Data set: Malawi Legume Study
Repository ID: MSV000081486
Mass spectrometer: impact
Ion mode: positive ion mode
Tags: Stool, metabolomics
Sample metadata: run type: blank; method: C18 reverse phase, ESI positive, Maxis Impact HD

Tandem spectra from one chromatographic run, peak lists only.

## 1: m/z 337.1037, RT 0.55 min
  144.981 → 6
  188.916 → 4
  198.065 → 9
  201.013 → 6
  202.024 → 5
  209.029 → 11
  213.991 → 7
  215.008 → 8
  227.107 → 7
  231.042 → 6
  256.955 → 6
  284.104 → 6
  294.061 → 8
  298.041 → 5
  306.913 → 7
  319.071 → 5
  334.945 → 6
  337.103 → 100

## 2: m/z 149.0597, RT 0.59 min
  99.004 → 13
  104.000 → 7
  121.026 → 7
  122.019 → 7
  130.068 → 9
  130.083 → 6
  132.053 → 10
  132.109 → 7
  145.009 → 10
  147.049 → 11
  149.058 → 100

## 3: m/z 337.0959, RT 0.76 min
  173.059 → 47
  227.049 → 62
  238.904 → 50
  239.090 → 82
  250.943 → 62
  270.961 → 100
  272.880 → 79
  307.073 → 68
  314.890 → 59
  319.200 → 62
  331.141 → 53

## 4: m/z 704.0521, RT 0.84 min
  112.991 → 7
  135.004 → 6
  183.953 → 6
  282.893 → 7
  316.937 → 7
  336.067 → 6
  337.105 → 6
  358.070 → 9
  405.393 → 6
  446.141 → 6
  520.970 → 7
  539.994 → 6
  566.472 → 7
  616.612 → 7
  643.937 → 9
  644.006 → 100
  644.082 → 6
  645.015 → 37

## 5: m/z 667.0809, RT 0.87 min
  247.932 → 3
  298.963 → 4
  391.974 → 5
  395.439 → 3
  415.974 → 4
  442.994 → 3
  476.000 → 3
  506.956 → 3
  535.879 → 4
  539.996 → 4
  558.012 → 11
  620.180 → 3
  622.027 → 100
  623.034 → 17

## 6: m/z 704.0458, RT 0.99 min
  83.025 → 5
  84.910 → 6
  86.905 → 5
  125.979 → 4
  311.940 → 4
  406.943 → 4
  420.871 → 6
  455.985 → 5
  515.256 → 5
  553.868 → 7
  571.004 → 4
  584.886 → 4
  585.355 → 5
  587.781 → 6
  641.511 → 5
  644.006 → 100
  645.012 → 11
  658.778 → 4

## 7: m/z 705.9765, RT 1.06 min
  88.115 → 8
  293.932 → 7
  334.816 → 6
  401.830 → 6
  418.044 → 8
  421.172 → 6
  435.898 → 5
  438.962 → 6
  450.023 → 6
  529.993 → 7
  560.121 → 9
  643.623 → 8
  643.952 → 14
  644.010 → 100
  645.053 → 9
  645.433 → 7
  646.007 → 5
  685.027 → 7

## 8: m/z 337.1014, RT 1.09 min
  161.972 → 7
  183.104 → 6
  222.949 → 3
  235.051 → 4
  254.252 → 4
  277.049 → 4
  278.991 → 10
  290.927 → 3
  337.104 → 100

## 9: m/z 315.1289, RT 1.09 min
  107.976 → 10
  142.941 → 6
  149.059 → 100
  150.064 → 13
  153.087 → 8
  184.976 → 6
  203.026 → 8
  208.126 → 8
  249.113 → 8
  257.243 → 8
  265.985 → 10
  270.720 → 9
  270.921 → 8
  277.007 → 11
  288.121 → 7
  303.184 → 6
  308.041 → 10
  313.025 → 5

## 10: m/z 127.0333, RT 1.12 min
  81.033 → 9
  84.961 → 100
  85.960 → 7
  99.005 → 10
  100.048 → 8
  102.966 → 12
  109.028 → 83

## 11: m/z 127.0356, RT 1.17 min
  81.032 → 7
  84.052 → 3
  84.959 → 14
  97.995 → 2
  99.004 → 2
  99.046 → 2
  100.075 → 2
  102.970 → 3
  109.030 → 12
  110.059 → 2
  114.045 → 2
  127.039 → 100

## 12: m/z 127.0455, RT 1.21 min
  84.043 → 10
  84.961 → 100
  85.956 → 7
  86.045 → 12
  86.953 → 10
  102.972 → 45
  104.966 → 10
  109.028 → 82
  109.065 → 13
  114.044 → 10
  116.965 → 6
  120.980 → 22

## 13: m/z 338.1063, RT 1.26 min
  174.985 → 8
  189.971 → 5
  215.021 → 5
  225.885 → 7
  238.906 → 5
  291.911 → 6
  294.958 → 8
  316.079 → 7
  326.944 → 6
  331.960 → 7
  335.201 → 6
  335.718 → 6
  338.108 → 100

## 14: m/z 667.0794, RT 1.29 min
  210.156 → 3
  232.921 → 3
  245.937 → 6
  289.945 → 3
  396.961 → 3
  411.984 → 4
  455.991 → 6
  477.982 → 3
  540.002 → 11
  621.935 → 4
  622.031 → 100
  623.030 → 18

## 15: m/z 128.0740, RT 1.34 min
  83.016 → 64
  98.997 → 53
  109.103 → 62
  110.059 → 100
  116.962 → 51

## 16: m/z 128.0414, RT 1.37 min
  109.006 → 28
  109.028 → 100
  114.051 → 50
  114.974 → 23
  128.043 → 76

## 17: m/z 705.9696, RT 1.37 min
  129.053 → 5
  135.002 → 4
  174.009 → 4
  229.060 → 4
  376.941 → 4
  408.848 → 4
  410.881 → 4
  447.408 → 4
  508.854 → 4
  577.037 → 5
  602.028 → 7
  622.033 → 12
  642.928 → 4
  644.007 → 100
  644.136 → 4
  644.971 → 8
  645.009 → 17
  646.040 → 5

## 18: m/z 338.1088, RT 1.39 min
  163.075 → 14
  175.047 → 14
  191.021 → 16
  233.032 → 17
  254.041 → 27
  263.052 → 28
  275.205 → 17
  288.990 → 18
  302.189 → 13
  318.979 → 25
  328.914 → 16
  338.109 → 100

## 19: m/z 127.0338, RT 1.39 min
  81.036 → 11
  84.961 → 100
  99.000 → 13
  102.952 → 8
  102.971 → 28
  109.027 → 9
  110.032 → 6
  120.982 → 6

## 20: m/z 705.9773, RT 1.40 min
  85.021 → 7
  196.970 → 5
  249.879 → 4
  254.003 → 4
  270.934 → 4
  286.929 → 3
  388.895 → 5
  454.870 → 4
  471.840 → 5
  495.275 → 4
  553.007 → 7
  601.612 → 4
  601.988 → 4
  644.010 → 100
  645.011 → 27
  647.027 → 5
  665.964 → 4
  705.986 → 23

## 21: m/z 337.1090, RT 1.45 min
  81.035 → 3
  140.148 → 4
  145.101 → 3
  148.999 → 4
  243.030 → 4
  270.106 → 2
  275.154 → 3
  278.063 → 4
  311.183 → 3
  326.897 → 2
  337.104 → 100

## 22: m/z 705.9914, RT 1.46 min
  84.909 → 5
  86.095 → 5
  87.912 → 6
  243.053 → 4
  274.923 → 5
  329.884 → 4
  450.973 → 5
  454.450 → 4
  466.954 → 5
  471.980 → 4
  477.998 → 4
  570.925 → 6
  589.719 → 5
  615.735 → 5
  622.031 → 9
  643.905 → 5
  644.011 → 100
  645.019 → 22

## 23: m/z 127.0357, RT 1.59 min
  74.990 → 3
  81.035 → 4
  81.069 → 2
  84.961 → 21
  102.972 → 5
  104.023 → 3
  109.028 → 12
  109.105 → 3
  110.059 → 2
  114.045 → 2
  120.982 → 2
  127.039 → 100

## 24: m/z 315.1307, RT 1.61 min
  105.032 → 6
  137.961 → 6
  149.060 → 100
  150.054 → 7
  167.022 → 5
  173.132 → 5
  179.051 → 7
  192.006 → 6
  212.956 → 10
  217.076 → 18
  237.926 → 12
  268.947 → 10
  295.205 → 5
  296.931 → 7

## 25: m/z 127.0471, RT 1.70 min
  81.066 → 14
  83.042 → 15
  84.960 → 100
  102.960 → 13
  102.972 → 18
  109.029 → 54
  110.057 → 19
  117.090 → 21
  120.983 → 36

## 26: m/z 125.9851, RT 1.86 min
  81.036 → 27
  84.960 → 100
  88.024 → 22
  102.970 → 82
  103.973 → 11
  111.996 → 18
  113.035 → 19
  121.025 → 19

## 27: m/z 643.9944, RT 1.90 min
  275.921 → 30
  306.101 → 56
  374.390 → 32
  377.940 → 53
  386.907 → 37
  397.966 → 31
  403.950 → 25
  415.043 → 28
  416.866 → 34
  420.508 → 30
  461.098 → 26
  552.978 → 26
  553.716 → 33
  569.118 → 47
  581.996 → 53
  603.031 → 30
  641.014 → 100
  642.021 → 26

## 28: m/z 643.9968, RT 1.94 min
  142.013 → 57
  212.906 → 57
  218.885 → 66
  254.947 → 49
  307.961 → 100
  313.122 → 74
  315.052 → 49
  329.945 → 47
  332.290 → 49
  335.005 → 55
  350.704 → 53
  418.905 → 60
  422.510 → 51
  466.017 → 55
  558.659 → 51
  622.028 → 53
  622.075 → 57
  641.020 → 45

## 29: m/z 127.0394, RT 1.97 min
  84.045 → 6
  84.960 → 35
  102.970 → 10
  110.060 → 8
  115.040 → 5
  120.981 → 4
  127.039 → 100

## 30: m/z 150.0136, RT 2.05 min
  77.039 → 19
  79.054 → 21
  81.069 → 17
  105.033 → 18
  122.012 → 22
  128.018 → 15
  146.026 → 20
  148.038 → 28
  150.016 → 100

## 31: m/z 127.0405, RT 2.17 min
  84.958 → 15
  86.965 → 4
  98.081 → 4
  108.044 → 4
  110.019 → 4
  127.038 → 100

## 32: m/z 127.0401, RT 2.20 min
  84.960 → 17
  102.970 → 13
  127.039 → 100

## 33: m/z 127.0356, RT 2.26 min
  84.047 → 4
  84.961 → 19
  102.970 → 5
  108.044 → 4
  110.058 → 8
  127.038 → 100

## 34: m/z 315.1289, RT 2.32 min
  105.036 → 8
  132.115 → 12
  145.089 → 9
  149.006 → 12
  149.029 → 9
  149.059 → 100
  150.068 → 10
  170.986 → 13
  176.952 → 8
  187.064 → 14
  187.140 → 8
  189.052 → 13
  195.111 → 8
  222.931 → 8
  245.016 → 11
  270.098 → 9
  272.125 → 8
  278.928 → 8

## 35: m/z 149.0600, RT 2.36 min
  80.946 → 6
  95.048 → 11
  105.958 → 6
  106.039 → 7
  127.027 → 13
  130.087 → 12
  131.931 → 8
  131.996 → 8
  138.076 → 16
  149.060 → 100

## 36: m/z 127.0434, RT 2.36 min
  84.047 → 25
  84.960 → 100
  85.970 → 42
  98.974 → 34
  99.045 → 17
  108.044 → 27
  109.030 → 53
  123.048 → 38

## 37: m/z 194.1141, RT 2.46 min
  128.065 → 7
  135.044 → 47
  152.966 → 8
  166.071 → 7
  194.116 → 100

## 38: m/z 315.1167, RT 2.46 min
  109.103 → 11
  111.039 → 8
  123.081 → 7
  149.058 → 100
  159.080 → 6
  166.949 → 6
  168.110 → 8
  169.162 → 10
  189.010 → 5
  230.074 → 8
  236.005 → 7
  239.126 → 7
  249.104 → 7
  274.985 → 12
  287.059 → 8
  313.361 → 6

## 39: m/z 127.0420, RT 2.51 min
  84.958 → 27
  85.031 → 7
  85.963 → 6
  102.953 → 4
  102.970 → 9
  109.022 → 4
  112.011 → 5
  114.116 → 5
  120.973 → 4
  120.987 → 4
  127.040 → 100

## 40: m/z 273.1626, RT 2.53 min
  109.104 → 6
  120.982 → 9
  127.009 → 6
  133.028 → 10
  138.090 → 9
  165.120 → 6
  173.014 → 6
  179.103 → 13
  193.117 → 7
  205.006 → 6
  208.934 → 7
  241.174 → 6
  245.185 → 8
  247.068 → 10
  247.974 → 9
  252.953 → 6
  271.153 → 12
  273.165 → 100

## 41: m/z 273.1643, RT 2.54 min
  152.982 → 7
  158.928 → 10
  166.040 → 13
  166.948 → 9
  167.000 → 7
  177.018 → 9
  179.142 → 9
  182.044 → 7
  182.066 → 6
  210.900 → 6
  214.988 → 8
  227.963 → 12
  230.106 → 6
  233.068 → 6
  249.063 → 6
  257.076 → 7
  271.157 → 16
  273.166 → 100

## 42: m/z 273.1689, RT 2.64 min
  140.074 → 6
  144.068 → 10
  147.046 → 7
  168.997 → 7
  169.157 → 7
  170.965 → 9
  188.944 → 6
  202.992 → 6
  203.020 → 8
  203.122 → 6
  226.033 → 11
  226.267 → 9
  233.929 → 6
  250.936 → 14
  253.074 → 9
  260.007 → 7
  267.038 → 6
  273.167 → 100

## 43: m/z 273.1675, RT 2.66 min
  173.134 → 9
  176.964 → 6
  199.044 → 10
  205.078 → 5
  217.977 → 10
  219.083 → 9
  221.941 → 9
  222.907 → 8
  226.959 → 11
  227.073 → 9
  239.125 → 6
  246.947 → 7
  248.999 → 9
  251.037 → 7
  266.925 → 10
  273.166 → 100

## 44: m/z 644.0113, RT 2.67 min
  83.020 → 8
  246.923 → 13
  277.109 → 7
  310.881 → 9
  329.176 → 9
  333.020 → 9
  336.758 → 8
  337.991 → 9
  339.210 → 9
  349.010 → 7
  400.933 → 7
  459.151 → 8
  533.827 → 6
  547.465 → 7
  554.974 → 7
  574.970 → 8
  636.087 → 6
  644.011 → 100

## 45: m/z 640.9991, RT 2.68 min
  219.101 → 72
  230.112 → 67
  239.098 → 61
  326.918 → 72
  327.209 → 61
  354.901 → 64
  355.193 → 67
  404.950 → 61
  405.011 → 89
  407.210 → 81
  410.692 → 100
  418.957 → 75
  419.124 → 75
  437.159 → 64
  495.413 → 64
  530.128 → 78
  563.043 → 69
  608.608 → 78

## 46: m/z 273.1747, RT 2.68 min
  80.949 → 83
  133.101 → 80
  161.091 → 63
  176.936 → 63
  188.020 → 63
  204.951 → 54
  211.974 → 71
  222.949 → 57
  228.968 → 100
  231.037 → 60
  231.932 → 51
  233.078 → 51
  234.959 → 74
  239.042 → 63
  251.053 → 60
  257.239 → 57

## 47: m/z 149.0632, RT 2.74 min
  93.070 → 53
  99.001 → 33
  105.037 → 100
  126.996 → 37
  137.026 → 53
  140.026 → 53
  145.059 → 44

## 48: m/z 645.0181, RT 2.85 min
  150.022 → 32
  163.116 → 38
  192.936 → 35
  198.888 → 47
  241.057 → 28
  271.063 → 32
  273.940 → 32
  274.110 → 40
  305.102 → 35
  321.997 → 43
  344.030 → 42
  369.168 → 39
  400.851 → 35
  476.045 → 31
  523.939 → 29
  559.043 → 35
  628.496 → 32
  645.027 → 100

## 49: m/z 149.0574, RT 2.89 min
  80.992 → 41
  84.959 → 62
  93.018 → 58
  95.085 → 40
  97.993 → 30
  105.032 → 100
  105.965 → 32
  106.033 → 45
  107.025 → 83
  121.030 → 38
  130.083 → 30
  131.084 → 40
  132.002 → 55
  137.013 → 40
  139.997 → 40

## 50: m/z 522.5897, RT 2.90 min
  176.921 → 6
  187.034 → 4
  219.006 → 6
  247.078 → 6
  263.080 → 4
  269.105 → 4
  289.874 → 4
  298.346 → 5
  306.016 → 4
  309.066 → 4
  332.215 → 8
  338.166 → 4
  339.220 → 5
  457.016 → 4
  481.183 → 6
  494.366 → 5
  496.194 → 5
  522.595 → 100

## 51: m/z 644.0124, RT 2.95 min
  163.111 → 7
  197.161 → 7
  199.004 → 7
  300.133 → 7
  328.019 → 8
  404.240 → 8
  455.983 → 8
  498.548 → 8
  513.118 → 8
  525.166 → 10
  531.947 → 11
  549.993 → 7
  551.181 → 7
  566.986 → 10
  567.970 → 7
  588.270 → 7
  592.079 → 7
  644.006 → 100

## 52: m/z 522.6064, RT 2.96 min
  111.043 → 38
  226.969 → 36
  246.925 → 36
  249.077 → 40
  254.753 → 37
  270.316 → 51
  271.312 → 35
  294.135 → 36
  298.319 → 36
  298.349 → 100
  303.108 → 37
  327.147 → 36
  431.978 → 35
  439.110 → 33
  474.961 → 35
  477.171 → 43
  478.512 → 38
  481.185 → 35

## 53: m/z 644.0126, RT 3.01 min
  100.079 → 4
  163.082 → 4
  185.096 → 5
  250.097 → 4
  282.082 → 4
  339.162 → 5
  365.125 → 5
  385.679 → 5
  404.932 → 4
  508.024 → 4
  519.052 → 4
  542.950 → 5
  546.614 → 5
  549.024 → 5
  602.019 → 10
  641.017 → 14
  641.351 → 4
  644.010 → 100

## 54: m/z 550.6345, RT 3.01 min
  183.114 → 2
  215.022 → 2
  243.089 → 2
  298.348 → 11
  299.323 → 2
  299.347 → 3
  342.233 → 2
  371.114 → 2
  373.227 → 2
  376.984 → 2
  461.114 → 2
  469.214 → 2
  485.136 → 2
  492.107 → 2
  542.181 → 2
  548.094 → 3
  548.616 → 2
  550.630 → 100

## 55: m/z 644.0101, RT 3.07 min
  145.010 → 5
  255.128 → 5
  256.034 → 6
  256.923 → 6
  261.019 → 7
  265.095 → 6
  291.060 → 5
  341.930 → 7
  359.150 → 6
  394.906 → 5
  408.903 → 5
  453.699 → 6
  467.327 → 5
  488.961 → 5
  564.540 → 6
  576.208 → 5
  580.077 → 7
  644.010 → 100

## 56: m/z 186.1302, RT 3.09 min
  98.985 → 6
  126.090 → 10
  127.038 → 9
  127.095 → 12
  128.093 → 9
  131.003 → 9
  135.069 → 7
  145.106 → 24
  153.947 → 11
  162.030 → 9
  163.116 → 100
  164.060 → 8
  164.117 → 17
  166.118 → 6
  177.018 → 6
  181.123 → 45
  182.125 → 10
  186.131 → 15

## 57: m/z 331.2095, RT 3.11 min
  109.067 → 8
  149.060 → 100
  150.063 → 14
  153.091 → 8
  167.143 → 8
  168.027 → 8
  172.016 → 6
  189.009 → 13
  202.872 → 8
  245.005 → 8
  257.088 → 7
  258.933 → 9
  278.169 → 16
  281.070 → 7
  314.176 → 8
  329.191 → 17
  329.698 → 7
  331.212 → 52

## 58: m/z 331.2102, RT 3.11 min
  105.033 → 11
  109.102 → 7
  138.961 → 7
  149.035 → 9
  149.059 → 89
  153.122 → 7
  168.046 → 7
  177.032 → 9
  188.911 → 7
  204.932 → 10
  283.075 → 7
  289.136 → 8
  289.910 → 9
  307.209 → 7
  308.911 → 9
  316.125 → 9
  329.192 → 47
  331.208 → 100

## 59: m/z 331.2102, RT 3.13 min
  95.086 → 5
  106.038 → 3
  149.058 → 47
  150.063 → 7
  171.071 → 3
  177.003 → 3
  199.096 → 5
  239.231 → 4
  256.987 → 4
  257.110 → 4
  265.020 → 3
  265.047 → 4
  281.081 → 3
  303.264 → 4
  306.005 → 3
  313.278 → 4
  329.198 → 13
  331.209 → 100

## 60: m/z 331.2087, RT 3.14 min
  95.016 → 2
  117.106 → 2
  129.839 → 2
  149.059 → 16
  150.058 → 2
  218.044 → 2
  242.057 → 2
  247.180 → 2
  251.005 → 2
  260.039 → 2
  284.041 → 2
  306.926 → 2
  308.206 → 2
  309.111 → 2
  324.179 → 2
  329.194 → 15
  329.245 → 2
  331.209 → 100

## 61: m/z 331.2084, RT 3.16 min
  85.102 → 1
  99.044 → 1
  105.031 → 2
  149.060 → 20
  153.096 → 2
  166.002 → 1
  208.084 → 1
  210.064 → 2
  237.026 → 1
  244.802 → 2
  255.318 → 1
  271.934 → 2
  272.323 → 2
  289.106 → 1
  307.220 → 1
  329.165 → 3
  329.201 → 18
  331.207 → 100

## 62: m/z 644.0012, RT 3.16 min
  105.031 → 61
  237.977 → 69
  288.921 → 78
  303.178 → 89
  313.209 → 72
  320.944 → 61
  325.908 → 61
  399.125 → 100
  431.249 → 86
  457.996 → 64
  459.462 → 72
  553.008 → 64
  594.474 → 61
  623.036 → 81
  629.011 → 83
  633.330 → 100
  641.495 → 67
  641.716 → 92

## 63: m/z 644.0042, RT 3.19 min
  173.117 → 6
  198.007 → 7
  253.899 → 6
  265.015 → 10
  268.037 → 9
  275.096 → 6
  327.003 → 6
  343.139 → 8
  461.211 → 8
  522.021 → 7
  550.118 → 9
  563.251 → 7
  578.673 → 6
  585.199 → 6
  586.978 → 8
  591.319 → 9
  593.326 → 8
  644.010 → 100

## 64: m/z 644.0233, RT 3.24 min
  97.988 → 66
  207.052 → 59
  277.027 → 83
  281.125 → 68
  283.241 → 68
  285.047 → 66
  293.084 → 68
  310.952 → 63
  317.139 → 90
  320.117 → 78
  336.125 → 81
  358.137 → 68
  365.329 → 76
  403.134 → 68
  544.948 → 71
  581.292 → 61
  582.046 → 68
  602.027 → 100

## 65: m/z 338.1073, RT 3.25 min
  134.012 → 7
  211.963 → 8
  216.103 → 6
  233.060 → 6
  236.034 → 10
  237.063 → 10
  241.023 → 7
  255.084 → 6
  269.143 → 8
  277.186 → 6
  278.934 → 8
  311.126 → 10
  316.066 → 9
  318.087 → 6
  327.167 → 9
  338.108 → 100

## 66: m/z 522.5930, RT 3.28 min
  136.038 → 1
  154.021 → 1
  173.009 → 1
  184.970 → 1
  268.301 → 2
  270.315 → 5
  293.858 → 1
  298.348 → 5
  299.344 → 1
  307.006 → 1
  345.926 → 1
  347.688 → 1
  412.309 → 1
  432.027 → 1
  446.073 → 1
  467.210 → 1
  516.018 → 1
  522.598 → 100

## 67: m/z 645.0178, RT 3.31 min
  163.026 → 97
  167.076 → 74
  203.189 → 77
  249.116 → 97
  320.154 → 80
  334.902 → 86
  375.025 → 77
  413.907 → 83
  434.139 → 83
  447.122 → 80
  452.407 → 86
  536.486 → 77
  538.904 → 100
  566.264 → 83
  579.791 → 100
  600.775 → 77
  635.335 → 97
  639.276 → 83

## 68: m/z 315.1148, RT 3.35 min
  99.119 → 11
  131.083 → 10
  137.131 → 7
  149.058 → 100
  152.024 → 9
  187.145 → 6
  228.911 → 9
  251.147 → 7
  268.225 → 6
  273.067 → 8
  279.233 → 8
  282.023 → 10
  285.044 → 11
  288.071 → 10
  295.184 → 8
  299.172 → 6
  313.322 → 7
  313.365 → 19

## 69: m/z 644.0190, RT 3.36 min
  185.949 → 7
  217.105 → 8
  219.083 → 6
  240.075 → 9
  261.052 → 6
  295.110 → 7
  339.214 → 7
  363.078 → 8
  393.025 → 6
  461.078 → 11
  471.191 → 6
  568.314 → 10
  586.301 → 8
  590.029 → 7
  621.933 → 7
  640.992 → 12
  641.993 → 10
  644.010 → 100

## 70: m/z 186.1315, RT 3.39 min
  75.028 → 10
  79.020 → 10
  85.097 → 7
  97.065 → 5
  107.054 → 5
  143.999 → 5
  145.103 → 12
  146.099 → 4
  153.092 → 7
  157.000 → 4
  161.993 → 5
  162.979 → 5
  163.115 → 100
  167.109 → 4
  181.125 → 54
  181.924 → 5
  182.131 → 8
  186.128 → 23

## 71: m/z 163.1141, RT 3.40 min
  84.956 → 34
  86.968 → 40
  93.035 → 42
  105.016 → 66
  117.046 → 42
  117.070 → 36
  125.035 → 51
  128.020 → 64
  128.052 → 57
  134.994 → 57
  137.056 → 53
  139.968 → 43
  140.031 → 66
  145.105 → 38
  149.066 → 92
  151.066 → 100
  160.071 → 51
  163.112 → 62

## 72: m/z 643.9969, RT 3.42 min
  129.049 → 30
  137.005 → 34
  233.171 → 21
  301.118 → 24
  319.118 → 22
  366.134 → 34
  376.994 → 25
  383.330 → 40
  468.278 → 25
  491.055 → 28
  511.505 → 25
  519.107 → 31
  519.465 → 24
  602.028 → 43
  603.735 → 23
  622.016 → 22
  640.991 → 100
  641.348 → 58

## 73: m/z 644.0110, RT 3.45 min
  178.996 → 5
  184.031 → 4
  203.042 → 5
  252.900 → 5
  301.919 → 4
  337.215 → 5
  370.999 → 4
  385.651 → 5
  407.987 → 4
  421.020 → 4
  513.465 → 5
  602.048 → 6
  618.957 → 5
  641.003 → 15
  641.504 → 8
  641.553 → 5
  641.824 → 5
  644.009 → 100

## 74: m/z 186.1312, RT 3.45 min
  79.054 → 5
  107.051 → 6
  111.050 → 4
  120.981 → 5
  121.101 → 8
  126.060 → 4
  127.095 → 6
  128.146 → 6
  143.977 → 6
  145.105 → 23
  151.112 → 8
  152.983 → 5
  163.023 → 5
  163.115 → 100
  164.118 → 11
  173.010 → 5
  181.124 → 32
  186.132 → 23
